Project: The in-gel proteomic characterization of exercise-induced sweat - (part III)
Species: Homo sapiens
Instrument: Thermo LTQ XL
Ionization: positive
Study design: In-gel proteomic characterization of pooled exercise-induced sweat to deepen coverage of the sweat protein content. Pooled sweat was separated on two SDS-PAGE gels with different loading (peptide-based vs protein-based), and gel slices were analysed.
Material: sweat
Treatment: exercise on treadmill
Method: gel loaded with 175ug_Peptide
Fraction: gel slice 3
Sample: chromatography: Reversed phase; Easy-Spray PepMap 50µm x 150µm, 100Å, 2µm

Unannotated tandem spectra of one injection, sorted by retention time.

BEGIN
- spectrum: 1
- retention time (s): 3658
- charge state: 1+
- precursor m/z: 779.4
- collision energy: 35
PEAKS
• 437.1 [13]
• 480.3 [14]
• 533.4 [10]
• 534.3 [20]
• 551.5 [16]
• 664.4 [29]
• 666.1 [56]
• 717.9 [9]
• 735.0 [11]
• 744.5 [14]
• 751.4 [21]
• 760.5 [31]
• 761.4 [100]
• 762.4 [61]
END

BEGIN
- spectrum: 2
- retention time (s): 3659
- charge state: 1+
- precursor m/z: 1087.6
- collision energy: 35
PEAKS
• 368.2 [11]
• 481.5 [16]
• 560.5 [17]
• 682.2 [8]
• 727.9 [29]
• 728.6 [100]
• 748.6 [9]
• 981.6 [10]
• 1032.5 [9]
• 1056.0 [8]
• 1067.4 [9]
• 1069.1 [20]
• 1069.9 [22]
• 1071.9 [7]
END

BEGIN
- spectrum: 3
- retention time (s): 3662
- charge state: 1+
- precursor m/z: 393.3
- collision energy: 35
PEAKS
• 281.2 [64]
• 295.2 [31]
• 314.4 [23]
• 331.2 [22]
• 337.2 [37]
• 347.0 [30]
• 349.3 [24]
• 352.1 [42]
• 365.3 [57]
• 366.4 [26]
• 373.2 [25]
• 374.7 [100]
• 375.3 [98]
• 376.2 [57]
END

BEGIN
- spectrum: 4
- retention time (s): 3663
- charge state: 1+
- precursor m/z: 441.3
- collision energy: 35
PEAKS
• 315.2 [33]
• 331.1 [9]
• 379.0 [8]
• 381.2 [12]
• 394.6 [19]
• 395.4 [11]
• 398.0 [13]
• 399.9 [14]
• 400.9 [16]
• 413.1 [21]
• 421.0 [18]
• 422.2 [17]
• 423.2 [100]
• 424.2 [13]
END

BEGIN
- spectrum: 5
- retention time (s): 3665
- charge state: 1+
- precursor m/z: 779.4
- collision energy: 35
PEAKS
• 437.3 [15]
• 480.3 [23]
• 534.3 [14]
• 551.3 [41]
• 631.2 [14]
• 647.6 [17]
• 664.5 [41]
• 666.4 [54]
• 734.4 [25]
• 744.4 [23]
• 751.4 [34]
• 760.7 [15]
• 761.4 [100]
• 762.5 [94]
END

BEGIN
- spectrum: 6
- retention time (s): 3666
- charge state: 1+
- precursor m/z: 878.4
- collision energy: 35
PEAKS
• 650.3 [8]
• 664.5 [8]
• 692.5 [8]
• 743.6 [8]
• 761.4 [11]
• 763.3 [9]
• 764.6 [11]
• 765.6 [46]
• 833.3 [25]
• 842.4 [9]
• 850.6 [49]
• 859.4 [19]
• 860.4 [100]
• 861.4 [87]
END

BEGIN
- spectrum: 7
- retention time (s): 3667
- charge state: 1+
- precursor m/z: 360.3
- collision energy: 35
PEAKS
• 197.1 [11]
• 217.1 [8]
• 245.2 [19]
• 262.1 [9]
• 275.3 [14]
• 315.1 [32]
• 316.3 [8]
• 318.8 [29]
• 324.0 [7]
• 324.9 [8]
• 332.0 [15]
• 341.2 [15]
• 342.2 [100]
• 343.1 [24]
END

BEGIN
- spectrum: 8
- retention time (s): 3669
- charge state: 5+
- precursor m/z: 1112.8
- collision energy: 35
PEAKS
• 959.3 [71]
• 1090.4 [39]
• 1093.2 [46]
• 1094.4 [39]
• 1143.4 [40]
• 1168.1 [57]
• 1196.5 [100]
• 1220.5 [50]
• 1224.6 [44]
• 1225.5 [91]
• 1253.4 [47]
• 1323.7 [40]
• 1343.8 [65]
• 1385.1 [39]
END

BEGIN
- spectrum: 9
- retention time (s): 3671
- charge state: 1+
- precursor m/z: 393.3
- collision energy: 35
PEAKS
• 236.1 [11]
• 264.4 [16]
• 280.1 [11]
• 281.2 [47]
• 305.2 [18]
• 313.2 [11]
• 347.1 [20]
• 349.2 [24]
• 352.1 [30]
• 365.1 [13]
• 372.9 [18]
• 374.2 [47]
• 375.2 [100]
• 376.3 [34]
END

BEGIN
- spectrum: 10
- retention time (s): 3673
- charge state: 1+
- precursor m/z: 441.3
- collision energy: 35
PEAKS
• 202.1 [9]
• 315.3 [54]
• 348.5 [10]
• 364.7 [10]
• 370.3 [10]
• 395.4 [22]
• 396.3 [12]
• 397.3 [19]
• 398.8 [16]
• 399.6 [18]
• 413.3 [31]
• 420.7 [24]
• 422.9 [100]
• 424.2 [12]
END

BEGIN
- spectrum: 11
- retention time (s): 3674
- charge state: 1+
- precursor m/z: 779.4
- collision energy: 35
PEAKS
• 437.3 [13]
• 480.3 [20]
• 534.2 [19]
• 551.2 [23]
• 647.2 [16]
• 649.4 [13]
• 664.4 [41]
• 666.4 [43]
• 733.4 [12]
• 734.4 [14]
• 743.3 [12]
• 751.3 [32]
• 761.2 [83]
• 762.5 [100]
END

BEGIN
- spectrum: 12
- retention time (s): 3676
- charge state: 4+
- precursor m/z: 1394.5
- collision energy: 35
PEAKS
• 1201.6 [11]
• 1299.4 [12]
• 1370.3 [11]
• 1374.5 [29]
• 1375.3 [14]
• 1376.4 [9]
• 1378.9 [100]
• 1445.7 [17]
• 1485.7 [19]
• 1529.4 [9]
• 1566.9 [11]
• 1599.8 [12]
• 1632.5 [13]
• 1830.2 [15]
END

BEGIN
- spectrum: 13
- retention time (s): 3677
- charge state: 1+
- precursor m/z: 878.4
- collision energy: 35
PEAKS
• 551.3 [13]
• 664.5 [18]
• 749.5 [15]
• 761.4 [16]
• 763.5 [13]
• 764.6 [22]
• 765.5 [66]
• 832.8 [13]
• 833.6 [12]
• 843.4 [18]
• 850.5 [54]
• 859.6 [47]
• 860.5 [100]
• 861.5 [87]
END

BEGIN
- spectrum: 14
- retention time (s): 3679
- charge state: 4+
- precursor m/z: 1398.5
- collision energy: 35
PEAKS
• 1343.6 [43]
• 1370.6 [31]
• 1382.4 [47]
• 1454.0 [74]
• 1491.4 [100]
• 1528.8 [31]
• 1534.9 [33]
• 1566.0 [30]
• 1571.8 [33]
• 1572.6 [82]
• 1605.1 [78]
• 1719.1 [30]
• 1830.6 [55]
• 1832.0 [44]
END

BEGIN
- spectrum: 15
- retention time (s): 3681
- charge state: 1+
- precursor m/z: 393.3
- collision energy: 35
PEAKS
• 280.6 [8]
• 281.2 [56]
• 319.2 [9]
• 322.2 [9]
• 347.1 [16]
• 348.2 [8]
• 349.2 [12]
• 350.2 [8]
• 352.2 [15]
• 357.2 [7]
• 365.3 [11]
• 373.1 [19]
• 375.0 [100]
• 376.2 [18]
END

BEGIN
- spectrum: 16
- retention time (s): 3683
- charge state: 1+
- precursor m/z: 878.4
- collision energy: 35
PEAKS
• 480.4 [9]
• 651.4 [10]
• 664.3 [14]
• 761.5 [14]
• 763.7 [11]
• 764.9 [16]
• 765.6 [41]
• 779.4 [14]
• 833.4 [14]
• 843.3 [13]
• 850.5 [65]
• 859.9 [46]
• 860.6 [83]
• 861.4 [100]
END

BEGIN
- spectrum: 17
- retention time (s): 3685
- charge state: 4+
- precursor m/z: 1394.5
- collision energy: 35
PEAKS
• 959.0 [8]
• 1320.3 [9]
• 1343.6 [12]
• 1344.7 [9]
• 1374.4 [25]
• 1378.8 [100]
• 1464.9 [13]
• 1486.3 [11]
• 1548.9 [10]
• 1566.2 [8]
• 1578.7 [10]
• 1599.5 [9]
• 1638.1 [13]
• 1829.9 [10]
END

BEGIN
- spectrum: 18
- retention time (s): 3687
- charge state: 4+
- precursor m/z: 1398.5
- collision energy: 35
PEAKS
• 878.4 [45]
• 1224.4 [39]
• 1289.6 [50]
• 1343.3 [41]
• 1381.0 [39]
• 1491.0 [92]
• 1522.8 [67]
• 1566.4 [39]
• 1572.0 [100]
• 1599.4 [42]
• 1604.7 [57]
• 1605.5 [41]
• 1642.9 [74]
• 1643.8 [58]
END

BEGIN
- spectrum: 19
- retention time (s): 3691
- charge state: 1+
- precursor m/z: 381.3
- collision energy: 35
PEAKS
• 265.4 [6]
• 267.2 [11]
• 334.9 [6]
• 336.0 [11]
• 336.9 [12]
• 339.9 [8]
• 340.8 [9]
• 353.3 [24]
• 354.5 [6]
• 361.0 [16]
• 362.2 [17]
• 363.2 [100]
• 364.1 [36]
• 381.0 [10]
END

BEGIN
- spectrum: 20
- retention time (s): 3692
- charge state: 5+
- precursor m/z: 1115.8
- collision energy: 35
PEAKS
• 958.7 [35]
• 964.1 [33]
• 964.8 [31]
• 1056.3 [40]
• 1097.3 [29]
• 1099.6 [44]
• 1103.4 [100]
• 1175.9 [31]
• 1200.7 [42]
• 1229.1 [39]
• 1257.2 [34]
• 1320.9 [29]
• 1343.3 [73]
• 1445.7 [36]
END

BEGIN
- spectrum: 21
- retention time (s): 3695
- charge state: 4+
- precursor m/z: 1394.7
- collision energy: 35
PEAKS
• 959.2 [16]
• 1304.5 [17]
• 1352.2 [15]
• 1364.3 [16]
• 1374.3 [47]
• 1375.1 [30]
• 1378.3 [47]
• 1379.0 [100]
• 1379.8 [17]
• 1446.0 [15]
• 1565.3 [19]
• 1567.0 [30]
• 1599.6 [37]
• 1675.8 [19]
END

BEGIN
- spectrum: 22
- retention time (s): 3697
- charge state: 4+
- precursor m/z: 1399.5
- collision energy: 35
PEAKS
• 1218.4 [41]
• 1343.8 [42]
• 1348.2 [44]
• 1371.6 [44]
• 1380.3 [48]
• 1381.3 [43]
• 1382.4 [45]
• 1491.5 [45]
• 1522.7 [52]
• 1572.1 [100]
• 1573.0 [42]
• 1593.3 [45]
• 1599.9 [48]
• 1643.5 [40]
END

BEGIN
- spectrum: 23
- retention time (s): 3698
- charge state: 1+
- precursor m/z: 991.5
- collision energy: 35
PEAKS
• 752.5 [18]
• 860.6 [28]
• 876.5 [23]
• 878.3 [54]
• 892.6 [16]
• 897.7 [20]
• 926.8 [15]
• 946.3 [16]
• 947.0 [15]
• 963.6 [39]
• 972.0 [17]
• 972.9 [42]
• 973.6 [100]
• 974.7 [84]
END

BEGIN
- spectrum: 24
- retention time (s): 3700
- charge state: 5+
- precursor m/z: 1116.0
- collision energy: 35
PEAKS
• 1043.5 [33]
• 1092.5 [26]
• 1097.2 [31]
• 1098.1 [56]
• 1099.2 [25]
• 1099.9 [44]
• 1103.2 [100]
• 1138.6 [25]
• 1200.1 [28]
• 1228.6 [37]
• 1229.4 [31]
• 1252.8 [32]
• 1343.4 [50]
• 1429.0 [35]
END

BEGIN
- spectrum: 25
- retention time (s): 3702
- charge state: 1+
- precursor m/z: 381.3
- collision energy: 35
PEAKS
• 267.2 [6]
• 281.5 [4]
• 297.2 [5]
• 309.2 [4]
• 310.3 [8]
• 335.5 [5]
• 336.9 [6]
• 339.5 [11]
• 340.7 [8]
• 345.3 [6]
• 353.3 [11]
• 363.0 [100]
• 363.9 [8]
• 380.9 [7]
END

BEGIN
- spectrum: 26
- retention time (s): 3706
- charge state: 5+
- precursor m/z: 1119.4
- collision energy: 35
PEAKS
• 855.3 [18]
• 963.6 [24]
• 969.4 [38]
• 1025.3 [25]
• 1072.0 [24]
• 1073.1 [21]
• 1074.9 [19]
• 1082.2 [32]
• 1098.4 [21]
• 1099.0 [29]
• 1100.7 [100]
• 1101.6 [19]
• 1232.9 [23]
• 1349.2 [25]
END

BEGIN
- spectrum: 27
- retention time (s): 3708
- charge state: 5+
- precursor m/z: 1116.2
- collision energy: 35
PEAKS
• 1043.5 [39]
• 1055.8 [33]
• 1056.7 [52]
• 1069.8 [42]
• 1087.8 [33]
• 1095.2 [32]
• 1097.2 [32]
• 1097.8 [100]
• 1099.6 [37]
• 1103.1 [94]
• 1103.9 [44]
• 1209.5 [41]
• 1343.6 [39]
• 1446.1 [41]
END

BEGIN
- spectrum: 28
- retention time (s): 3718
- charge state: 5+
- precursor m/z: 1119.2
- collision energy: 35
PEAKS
• 963.6 [19]
• 986.5 [23]
• 1004.8 [17]
• 1009.5 [18]
• 1055.8 [19]
• 1059.6 [18]
• 1072.5 [37]
• 1074.9 [19]
• 1082.7 [41]
• 1100.5 [100]
• 1101.6 [39]
• 1329.1 [27]
• 1453.2 [35]
• 1454.0 [23]
END

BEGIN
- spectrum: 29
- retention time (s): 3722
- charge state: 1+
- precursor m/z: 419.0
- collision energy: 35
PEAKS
• 324.9 [5]
• 329.0 [2]
• 330.2 [5]
• 351.2 [3]
• 372.9 [5]
• 374.7 [7]
• 375.8 [2]
• 377.8 [5]
• 383.0 [4]
• 399.0 [6]
• 400.8 [100]
• 402.0 [5]
• 402.9 [9]
• 418.9 [6]
END

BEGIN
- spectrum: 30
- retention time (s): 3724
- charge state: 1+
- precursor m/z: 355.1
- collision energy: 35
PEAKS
• 242.9 [13]
• 261.0 [4]
• 267.0 [100]
• 285.1 [15]
• 308.9 [6]
• 311.0 [3]
• 313.1 [3]
• 314.0 [5]
• 326.9 [3]
• 334.9 [6]
• 336.8 [72]
• 337.7 [9]
• 338.9 [4]
• 355.0 [10]
END

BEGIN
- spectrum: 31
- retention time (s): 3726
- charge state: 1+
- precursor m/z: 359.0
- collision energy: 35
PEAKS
• 269.4 [3]
• 270.1 [5]
• 314.5 [3]
• 315.2 [5]
• 316.1 [2]
• 317.9 [14]
• 327.2 [2]
• 332.7 [3]
• 338.8 [5]
• 340.1 [10]
• 340.9 [100]
• 341.8 [5]
• 342.7 [2]
• 358.8 [11]
END

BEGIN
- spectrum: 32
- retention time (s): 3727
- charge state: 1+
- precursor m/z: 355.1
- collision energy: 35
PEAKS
• 243.0 [8]
• 267.0 [100]
• 269.0 [3]
• 284.1 [3]
• 285.1 [14]
• 311.0 [7]
• 311.9 [3]
• 314.0 [10]
• 320.0 [4]
• 334.9 [6]
• 336.8 [85]
• 338.0 [6]
• 339.0 [7]
• 354.8 [11]
END

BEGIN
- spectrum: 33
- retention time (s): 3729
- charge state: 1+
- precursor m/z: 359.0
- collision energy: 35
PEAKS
• 265.0 [3]
• 268.8 [3]
• 314.9 [5]
• 315.9 [2]
• 317.1 [5]
• 317.8 [19]
• 322.9 [8]
• 327.0 [4]
• 330.9 [3]
• 339.0 [5]
• 340.3 [12]
• 341.0 [100]
• 341.9 [9]
• 359.0 [9]
END

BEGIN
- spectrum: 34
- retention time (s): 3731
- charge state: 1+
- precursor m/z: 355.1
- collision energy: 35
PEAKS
• 243.0 [8]
• 267.0 [100]
• 284.8 [14]
• 296.1 [2]
• 310.8 [8]
• 313.9 [6]
• 316.9 [3]
• 319.0 [7]
• 329.8 [2]
• 335.0 [3]
• 336.9 [64]
• 337.9 [7]
• 339.1 [3]
• 355.1 [4]
END

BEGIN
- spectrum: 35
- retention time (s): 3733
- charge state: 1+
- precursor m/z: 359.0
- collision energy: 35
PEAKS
• 269.0 [3]
• 305.0 [3]
• 314.2 [3]
• 315.0 [3]
• 316.9 [3]
• 317.8 [21]
• 323.0 [7]
• 323.8 [3]
• 326.8 [4]
• 330.8 [2]
• 338.9 [3]
• 340.9 [100]
• 342.1 [5]
• 358.8 [17]
END

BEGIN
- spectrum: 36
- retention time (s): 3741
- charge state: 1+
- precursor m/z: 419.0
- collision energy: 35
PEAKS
• 324.9 [6]
• 372.9 [3]
• 374.9 [6]
• 377.9 [3]
• 380.7 [5]
• 381.9 [3]
• 382.8 [14]
• 383.9 [5]
• 399.0 [5]
• 400.4 [22]
• 401.0 [100]
• 401.9 [14]
• 403.0 [11]
• 418.8 [14]
END

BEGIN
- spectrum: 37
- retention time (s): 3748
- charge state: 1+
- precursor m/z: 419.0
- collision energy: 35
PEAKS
• 324.8 [4]
• 330.2 [2]
• 331.2 [2]
• 372.8 [3]
• 374.8 [3]
• 377.8 [7]
• 380.9 [2]
• 382.9 [12]
• 383.9 [5]
• 398.7 [4]
• 400.9 [100]
• 402.1 [6]
• 403.1 [12]
• 418.8 [13]
END

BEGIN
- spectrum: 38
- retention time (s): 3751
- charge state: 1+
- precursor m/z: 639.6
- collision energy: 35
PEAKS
• 311.0 [13]
• 311.6 [9]
• 545.7 [8]
• 575.8 [13]
• 592.9 [8]
• 593.6 [10]
• 595.6 [10]
• 602.9 [46]
• 603.8 [22]
• 618.8 [8]
• 619.7 [12]
• 620.7 [100]
• 621.7 [80]
• 639.5 [10]
END

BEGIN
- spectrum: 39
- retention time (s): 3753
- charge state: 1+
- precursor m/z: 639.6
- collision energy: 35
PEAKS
• 387.2 [10]
• 526.0 [7]
• 545.0 [10]
• 575.7 [14]
• 576.6 [8]
• 592.8 [12]
• 593.7 [13]
• 594.9 [9]
• 602.7 [21]
• 603.7 [21]
• 619.3 [11]
• 620.8 [72]
• 621.8 [100]
• 639.6 [13]
END

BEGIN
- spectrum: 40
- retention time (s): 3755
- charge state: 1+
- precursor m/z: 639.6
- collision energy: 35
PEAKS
• 311.3 [18]
• 371.2 [7]
• 545.9 [10]
• 576.8 [8]
• 592.9 [12]
• 593.8 [8]
• 601.7 [10]
• 603.0 [21]
• 603.9 [14]
• 619.0 [9]
• 619.9 [8]
• 620.7 [95]
• 621.8 [100]
• 639.5 [14]
END

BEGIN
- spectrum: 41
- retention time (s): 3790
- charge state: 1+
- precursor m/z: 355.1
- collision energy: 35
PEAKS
• 260.9 [2]
• 266.9 [100]
• 268.9 [1]
• 284.9 [10]
• 309.9 [2]
• 310.8 [3]
• 312.0 [2]
• 318.7 [1]
• 319.7 [1]
• 326.9 [3]
• 336.8 [65]
• 337.8 [10]
• 339.1 [4]
• 354.7 [15]
END

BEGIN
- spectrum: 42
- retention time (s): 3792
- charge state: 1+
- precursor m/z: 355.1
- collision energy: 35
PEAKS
• 267.1 [100]
• 284.3 [4]
• 285.0 [14]
• 310.8 [5]
• 313.9 [3]
• 318.9 [2]
• 322.8 [2]
• 326.8 [2]
• 334.9 [2]
• 336.2 [14]
• 336.9 [55]
• 337.9 [7]
• 339.1 [7]
• 354.7 [12]
END

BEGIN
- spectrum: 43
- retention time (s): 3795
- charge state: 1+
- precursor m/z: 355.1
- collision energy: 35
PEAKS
• 267.0 [100]
• 284.3 [3]
• 285.0 [9]
• 310.9 [2]
• 312.0 [3]
• 313.9 [2]
• 318.8 [2]
• 319.9 [3]
• 326.9 [2]
• 335.0 [2]
• 336.8 [58]
• 338.0 [5]
• 339.2 [4]
• 354.9 [9]
END

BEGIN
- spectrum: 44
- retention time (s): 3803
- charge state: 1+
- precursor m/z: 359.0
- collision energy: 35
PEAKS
• 265.0 [2]
• 268.9 [2]
• 270.2 [3]
• 314.7 [7]
• 316.0 [2]
• 317.0 [2]
• 317.9 [6]
• 324.0 [2]
• 326.9 [2]
• 330.7 [4]
• 338.9 [6]
• 340.8 [100]
• 341.7 [17]
• 358.9 [7]
END

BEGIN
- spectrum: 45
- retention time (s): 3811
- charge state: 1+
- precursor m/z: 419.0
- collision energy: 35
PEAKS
• 325.0 [3]
• 329.2 [2]
• 330.3 [3]
• 360.9 [2]
• 372.9 [2]
• 374.9 [3]
• 375.8 [3]
• 377.9 [2]
• 383.1 [3]
• 398.9 [4]
• 400.9 [100]
• 401.8 [10]
• 403.0 [10]
• 418.9 [9]
END

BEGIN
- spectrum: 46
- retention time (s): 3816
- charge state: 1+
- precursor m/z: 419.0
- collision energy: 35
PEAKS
• 325.0 [4]
• 329.9 [4]
• 372.8 [3]
• 374.9 [6]
• 377.0 [3]
• 377.9 [3]
• 383.0 [5]
• 390.8 [5]
• 398.7 [5]
• 399.9 [5]
• 400.9 [100]
• 401.9 [8]
• 403.0 [11]
• 418.7 [17]
END

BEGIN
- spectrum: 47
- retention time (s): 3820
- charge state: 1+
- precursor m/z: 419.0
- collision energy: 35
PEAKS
• 324.8 [6]
• 329.9 [2]
• 372.7 [3]
• 375.0 [3]
• 376.0 [3]
• 377.9 [4]
• 381.9 [3]
• 382.8 [5]
• 390.9 [3]
• 400.3 [11]
• 400.9 [100]
• 401.8 [10]
• 403.0 [12]
• 418.7 [19]
END
